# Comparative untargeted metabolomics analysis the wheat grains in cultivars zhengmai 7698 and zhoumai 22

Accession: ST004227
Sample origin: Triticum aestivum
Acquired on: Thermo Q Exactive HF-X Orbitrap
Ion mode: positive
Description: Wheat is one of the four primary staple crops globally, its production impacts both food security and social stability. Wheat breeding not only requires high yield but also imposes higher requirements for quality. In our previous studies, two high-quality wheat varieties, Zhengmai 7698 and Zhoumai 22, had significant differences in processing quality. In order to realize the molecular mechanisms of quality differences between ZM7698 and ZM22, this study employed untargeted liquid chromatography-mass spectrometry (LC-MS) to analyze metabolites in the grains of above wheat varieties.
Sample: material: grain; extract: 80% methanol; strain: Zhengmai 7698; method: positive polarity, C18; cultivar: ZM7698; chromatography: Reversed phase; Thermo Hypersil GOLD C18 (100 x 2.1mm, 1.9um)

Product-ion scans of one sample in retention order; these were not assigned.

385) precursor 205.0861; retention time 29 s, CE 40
58.0659	100
160.0754	5
146.0594	4
68.0500	3
148.0757	3
108.0813	2
122.0592	2
69.0339	2
110.0966	2
121.0648	2

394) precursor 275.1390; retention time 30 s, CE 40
218.9700	100
275.1368	86
233.9101	19
101.1146	19
172.7915	16
140.1417	16
111.0457	16
72.9884	15

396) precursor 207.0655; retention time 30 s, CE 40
164.0707	100
146.0600	68
207.0659	41
189.1029	40
95.0857	19
160.0757	17
148.0762	11
123.0803	10

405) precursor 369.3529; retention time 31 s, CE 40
208.8832	100
226.8943	61
250.8938	49
236.8782	46
306.8154	44
190.8727	38
268.9042	37
340.7997	36
254.8888	34
264.8732	30
288.8035	29
302.8206	28
273.8172	26
291.8288	25
180.8887	23
284.8096	16
352.7972	16
197.8913	14

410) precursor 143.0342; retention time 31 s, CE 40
84.9602	100
143.0339	12
90.9481	8
102.9705	7
56.9430	6
74.9531	4
56.9656	3
116.9718	3
128.9843	3
118.9430	3
72.9378	3

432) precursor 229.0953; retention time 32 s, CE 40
84.9602	100
201.0067	83
229.0945	73
182.9966	60
219.0171	50
56.9655	32
155.0012	25
214.9646	22
218.0527	21
215.0601	16
136.9910	11
173.0122	11
215.0222	11
102.9705	11
164.9864	11
152.9306	10
98.9756	10
196.9560	10

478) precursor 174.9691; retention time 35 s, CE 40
84.9601	100
146.9739	33
161.0098	31
102.9706	11
146.9942	9
56.9656	8
70.9585	8
128.9842	7
164.9847	7
132.9784	7
98.9758	6
88.9689	6
143.0013	5
82.9424	5
118.9630	5
132.9587	4
174.9699	4
100.9688	4

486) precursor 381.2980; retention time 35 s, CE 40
381.3007	100
215.9692	40
300.9612	16
215.9948	12
84.9604	8
369.2243	6
96.0115	5
71.0994	5
205.2339	5

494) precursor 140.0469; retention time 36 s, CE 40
125.0234	100
140.0467	66
130.9815	43
80.9457	34
116.9664	31
90.9040	24

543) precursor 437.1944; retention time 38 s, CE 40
437.1911	100
218.5058	22
150.2161	3
62.3440	3
154.5799	3
150.4286	3
176.2785	3
249.9568	3
91.0989	3
174.5059	3
54.7865	3

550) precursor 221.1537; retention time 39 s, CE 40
58.0658	100
160.0757	7
148.0755	6
74.0607	5
146.0602	3

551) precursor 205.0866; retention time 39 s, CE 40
58.0658	100
191.9722	6
177.9567	5
146.0599	5
145.9666	4
159.0806	4
190.9975	3
108.0812	3
205.0850	3
163.9771	2

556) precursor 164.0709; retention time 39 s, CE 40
105.9350	100
55.9351	54
104.9636	42
123.9454	34
90.9481	30
72.9377	28
71.9299	20
149.9609	19
74.9534	18
118.9428	16
89.9403	13
88.9689	12
56.9430	11
73.9456	10
132.9583	10
102.9481	8
150.9689	8
122.9740	7

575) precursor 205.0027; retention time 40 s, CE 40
58.0658	100
146.0597	4
190.9969	4
159.0804	4
108.0811	4
191.9724	3
177.9563	3
145.9662	2

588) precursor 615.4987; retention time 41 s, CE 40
615.4907	100
300.9564	29
81.0705	21
95.0859	21
67.0550	15
159.9293	15
163.9315	14
72.9777	13
105.0686	12

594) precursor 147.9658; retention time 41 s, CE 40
103.9397	100
62.3533	95
146.3526	61
72.4068	61
51.4709	58

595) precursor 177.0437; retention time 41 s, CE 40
130.9790	100
114.9843	49
148.9895	38
70.9585	29
132.9946	27
56.9430	24
158.9739	20
72.9377	17
84.9602	16
90.9482	14
145.0278	10
88.9689	9
149.0108	8
55.9351	8
74.9534	7
100.9687	7
59.0499	7
118.9428	7

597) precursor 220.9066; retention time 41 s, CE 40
58.0658	100
160.0756	7
148.0759	6
74.0607	4
220.9062	4
146.0603	3
174.9011	2
202.8955	2
192.9111	2

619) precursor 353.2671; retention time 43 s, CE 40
353.2689	100
300.9825	42
300.9407	29
220.8829	17
218.8684	15
121.0283	14

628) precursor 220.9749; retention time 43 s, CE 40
58.0658	100
160.0756	8
148.0756	6
74.0606	4
146.0598	3
217.9187	3
104.1072	2
202.8958	2

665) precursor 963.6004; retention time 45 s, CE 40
213.9381	100
963.6016	46
300.9489	21
683.3553	8
157.2027	8
640.9485	7
789.2681	6
417.1816	6
147.9596	6
170.8544	6
243.0820	6

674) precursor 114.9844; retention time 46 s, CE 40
96.9379	100
62.4098	86
73.1253	48
74.2652	46
51.7291	45
75.9742	42

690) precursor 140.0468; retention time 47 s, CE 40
125.0234	100
140.0468	52
130.9813	33
97.0286	19
116.9665	17
82.9078	15
78.0003	13

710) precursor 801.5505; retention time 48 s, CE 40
801.5453	100
521.3093	22
300.9165	18
300.9757	16
288.2874	10
271.1995	10

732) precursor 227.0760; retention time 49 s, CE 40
183.9120	100
201.9225	47
55.9351	36
90.9770	17
130.9820	14
144.9976	14
185.0287	13
213.9227	11
167.0698	11
219.9337	11
203.9383	10
209.9270	8
168.9246	8
227.0735	8
169.9325	7
187.0446	7
196.9195	7
186.9350	6

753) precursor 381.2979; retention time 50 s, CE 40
214.9655	100
381.3002	61
300.9474	22
300.9861	16
185.8844	11
378.8935	9
210.8496	9
109.0660	8
118.1610	8
233.8913	8
239.2922	8
52.9747	7

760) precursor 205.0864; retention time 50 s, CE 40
58.0658	100
146.0600	4
191.9722	4
159.0800	3
177.9568	3
108.0810	3
145.9663	3
190.9968	3

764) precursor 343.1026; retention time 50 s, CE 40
181.0497	100
217.2605	31
343.1022	8
283.2646	8
300.9788	7
182.0525	5
284.2664	5

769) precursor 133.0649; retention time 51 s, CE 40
104.9637	100
56.9430	97
90.9482	79
72.9378	47
74.9533	47
118.9428	28
122.9741	22
88.9688	22
102.9481	19
86.9532	16
108.9583	11
55.9353	7
67.9162	5

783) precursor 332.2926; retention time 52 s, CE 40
332.2930	100
300.9642	66
313.8452	21

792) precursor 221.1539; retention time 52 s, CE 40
58.0658	100
160.0756	6
148.0757	6
213.8137	5
74.0607	4
146.0607	2
104.1074	2

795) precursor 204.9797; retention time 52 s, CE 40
58.0658	100
108.0811	4
159.0807	3
146.0601	3
190.9972	3

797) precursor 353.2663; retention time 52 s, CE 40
214.1813	100
353.2683	60
214.2073	34
300.9472	24
287.7821	12
218.8682	11
241.0922	11
69.0711	8
102.0605	8

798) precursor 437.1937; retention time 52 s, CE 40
437.1908	100
214.1839	35
300.9491	14
214.1476	12
214.2254	8
214.2641	8
157.9859	6

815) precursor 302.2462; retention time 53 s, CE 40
302.2474	100
164.1076	12
220.1702	9
84.9604	5
55.0550	4
95.9076	4

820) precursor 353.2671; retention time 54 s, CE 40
353.2682	100
215.1061	47
215.1455	34
218.8687	23
300.9570	21
306.2237	14
268.9078	14
208.8839	13

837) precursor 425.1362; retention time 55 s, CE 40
425.1336	100
300.9596	61
264.8713	28
368.1785	19

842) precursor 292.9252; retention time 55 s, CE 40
216.1460	100
208.8837	95
206.8890	69
224.8993	65
72.9378	58
84.9601	57
216.1051	54
264.9107	54
147.0433	53
226.8940	51
95.0863	50
188.8781	50
130.0869	47
55.9352	46
67.0550	45
275.1994	42
192.9119	37
216.1815	36

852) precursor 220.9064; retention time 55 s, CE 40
58.0658	100
160.0759	7
148.0759	6
220.9067	4
74.0606	4
146.0603	3
174.9004	3
104.1076	2
202.8963	2
192.9106	2

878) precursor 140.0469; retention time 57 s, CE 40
125.0234	100
140.0466	82
116.9664	45
130.9817	33
81.9006	18

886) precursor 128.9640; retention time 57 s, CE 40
91.8122	100
53.8368	98
53.7744	96
53.1522	94
107.5175	93
77.9942	92
98.2388	90
81.5925	88
58.2301	88
62.1415	84
83.0494	83
59.1554	76

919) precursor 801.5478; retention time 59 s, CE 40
801.5448	100
300.9865	28
300.9426	24
521.3069	22
284.7512	17
554.6301	16
142.9910	16
364.3533	14
562.9816	14
259.9933	14
79.0304	12

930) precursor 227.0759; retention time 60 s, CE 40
183.9123	100
201.9228	52
55.9352	32
213.9227	14
130.9819	14
219.9339	13
144.9974	13
185.0295	13
90.9771	10
167.0708	10
209.9285	9
203.9388	8
196.9189	8
168.9248	7
169.9324	6
187.0444	6
186.9351	5
185.9281	5

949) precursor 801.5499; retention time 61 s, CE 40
801.5458	100
300.9487	27
300.9815	20
67.0545	16
131.9952	12
79.0550	12

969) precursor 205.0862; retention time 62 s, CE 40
58.0658	100
177.9566	4
108.0811	3
191.9722	3
146.0596	3
159.0806	3
145.9666	3
190.9972	2

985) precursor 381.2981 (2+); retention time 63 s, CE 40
381.3004	100
214.7852	49
221.5077	28
214.7456	27
221.5302	27
300.9643	21
62.4039	16
214.7084	14
369.3515	14
235.6613	13
179.3278	13
731.4763	13
129.7753	13
88.0500	12
520.3216	12
177.3743	12
127.8239	12
195.0690	12

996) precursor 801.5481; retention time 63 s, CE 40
801.5437	100
300.9632	59
97.0294	16
76.9432	15
64.0186	15

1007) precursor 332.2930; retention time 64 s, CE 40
332.2924	100
300.9582	42
277.2164	25
62.0061	24
293.8346	24
60.9613	22

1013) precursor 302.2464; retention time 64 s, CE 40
302.2471	100
215.8311	42
220.1700	8
164.1072	6
55.0550	6
181.0498	6
208.8839	5
84.9604	5
140.9857	4
216.8725	4
53.9802	3

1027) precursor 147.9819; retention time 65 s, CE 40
62.3770	100
54.3813	75
103.8535	64
100.2403	61
90.2010	61
76.2022	61
71.9503	61
102.3435	57
98.0677	57

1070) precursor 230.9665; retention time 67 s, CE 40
185.0296	100
84.9602	73
203.0403	73
147.0138	61
129.0033	53
157.0347	44
173.0296	41
189.0244	38
216.9504	37
213.0245	35
161.0294	34
143.0189	31
101.0087	27
155.0190	25
167.0187	23
174.9379	22
119.0191	21
171.0141	21

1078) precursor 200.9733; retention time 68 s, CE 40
190.9887	100
162.9939	52
134.9989	37
200.9730	33
159.0134	32
173.0297	28
116.9885	24
144.9830	22
172.9776	20
98.9782	19
84.9602	14
155.0186	14
142.0515	12
130.9817	12
126.9728	11
173.0122	11
158.9770	10
161.0295	10

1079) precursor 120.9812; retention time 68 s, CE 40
84.9602	100
88.9908	55
70.9803	41
58.9434	29
59.9411	29
107.0010	29
77.9515	28
92.9485	21
91.9407	16
75.9458	12
74.9383	7
111.0234	6
102.9702	6
114.8907	6

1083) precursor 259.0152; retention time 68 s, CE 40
218.9837	100
190.9888	26
259.0140	21
200.9731	20
245.2295	12
172.9782	10
240.9529	10
219.9849	10
240.9174	8
162.9936	8
230.9691	6
84.9601	6
86.9930	6
214.9380	6
59.0319	6
196.9278	5
244.9597	5
212.9577	5

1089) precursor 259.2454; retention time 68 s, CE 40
218.9835	100
190.9886	27
219.9847	22
200.9728	19
245.2293	13
172.9779	11
240.9529	11
240.9173	10
162.9934	9
59.0318	8
84.9601	7
91.0578	7
230.9682	6
214.9379	6
73.0474	6
86.9932	6
212.9569	6
93.0369	6

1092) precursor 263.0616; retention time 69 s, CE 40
220.9813	100
232.9230	87
176.9330	66
204.9282	64
190.9888	47
221.9298	40
250.9334	34
249.9251	33
222.9386	32
205.9362	32
194.9437	26
192.9864	26
158.9223	21
84.9602	20
202.9705	20
263.0577	19
181.9356	15
219.9146	15

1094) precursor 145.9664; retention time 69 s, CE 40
118.0407	100
86.9931	96
105.0036	90
68.9826	66
136.0508	55
119.0371	28
90.9479	27
139.0308	27
123.0130	25

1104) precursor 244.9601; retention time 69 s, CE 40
244.9602	100
204.9286	81
190.9887	49
231.0350	45
176.9338	43
185.0293	39
226.9518	28
59.0319	25
222.9389	24
174.9385	20
91.0580	18
203.0403	17
73.0473	16
86.9932	16
157.0345	15
93.0368	15
213.0251	14
68.9827	14

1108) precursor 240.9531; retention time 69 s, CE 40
198.0375	100
181.0499	54
223.0454	53
226.0325	45
226.9529	42
213.0609	42
230.9693	26
184.9415	26
216.0482	24
227.0404	21
202.9524	21
212.9359	21
216.8800	20
183.9127	18
180.0266	17
240.9541	16
84.9603	15
218.9839	15

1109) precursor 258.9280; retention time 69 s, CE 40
218.9836	100
190.9886	28
200.9729	17
245.2296	16
258.9289	13
59.0319	11
172.9785	10
240.9157	8
240.9524	8
162.9936	8
73.0473	7
91.0578	7
214.9373	7
86.9931	7
84.9601	7
77.0425	6
75.0267	6
212.9576	6

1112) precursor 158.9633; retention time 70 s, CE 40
145.0344	100
117.0398	65
99.0295	25
68.9828	17
127.0241	17
135.0502	15
86.9932	13
130.9800	10
105.0036	5
114.9843	5
131.0189	4
119.0191	3
56.9430	3
70.9585	3
96.9630	3
144.9986	3
146.0362	3
148.9897	2

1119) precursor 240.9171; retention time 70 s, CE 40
198.0374	100
181.0495	69
223.0454	64
226.9525	53
226.0323	47
213.0610	42
184.9415	32
227.0398	26
216.0477	25
84.9602	25
202.9531	24
212.9356	22
230.9683	18
86.9931	18
188.9724	17
105.0037	17
68.9826	17
180.0267	17

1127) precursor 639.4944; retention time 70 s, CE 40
639.4935	100
300.9548	19
452.9447	11
103.8760	10
310.8912	9

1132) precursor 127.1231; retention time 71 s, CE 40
117.0398	100
68.9827	35
99.0296	29
86.9931	26
105.0034	10
118.0404	9
117.0730	3

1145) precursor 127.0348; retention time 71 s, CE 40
117.0398	100
99.0294	36
68.9827	36
86.9933	30
105.0038	15

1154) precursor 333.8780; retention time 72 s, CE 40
333.8783	100
300.9754	55
84.9603	49
260.8872	42

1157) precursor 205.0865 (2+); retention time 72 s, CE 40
58.0658	100
222.9395	7
159.0807	5
176.9337	5
146.0598	4
219.9192	3
108.0805	3

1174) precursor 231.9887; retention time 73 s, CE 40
231.9885	100
218.2623	3
70.0656	1
218.9837	1
176.9341	1

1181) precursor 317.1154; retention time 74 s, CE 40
232.8107	100
233.9865	35
232.9915	32
98.0971	25
231.9899	21
300.9832	11
300.9445	8
233.8112	7
164.9340	6
264.1125	5
99.1086	4
67.0954	4

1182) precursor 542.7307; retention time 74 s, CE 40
122.9246	100
206.8860	73
290.8471	48
214.0202	3
213.9983	3

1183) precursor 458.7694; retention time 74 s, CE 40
122.9246	100
206.8860	79
290.8472	12

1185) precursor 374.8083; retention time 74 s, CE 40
122.9246	100
206.8860	74
214.1425	6
290.8470	3

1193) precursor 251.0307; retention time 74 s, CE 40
251.0307	100
209.0089	7
190.9986	4
118.9410	2

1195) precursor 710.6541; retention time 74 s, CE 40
122.9246	100
290.8466	99
206.8863	55
300.9445	43
300.9864	23
449.1092	16
399.0215	14
532.0400	14
130.9006	13
175.0941	12
68.8958	12
92.0958	12
68.9539	12
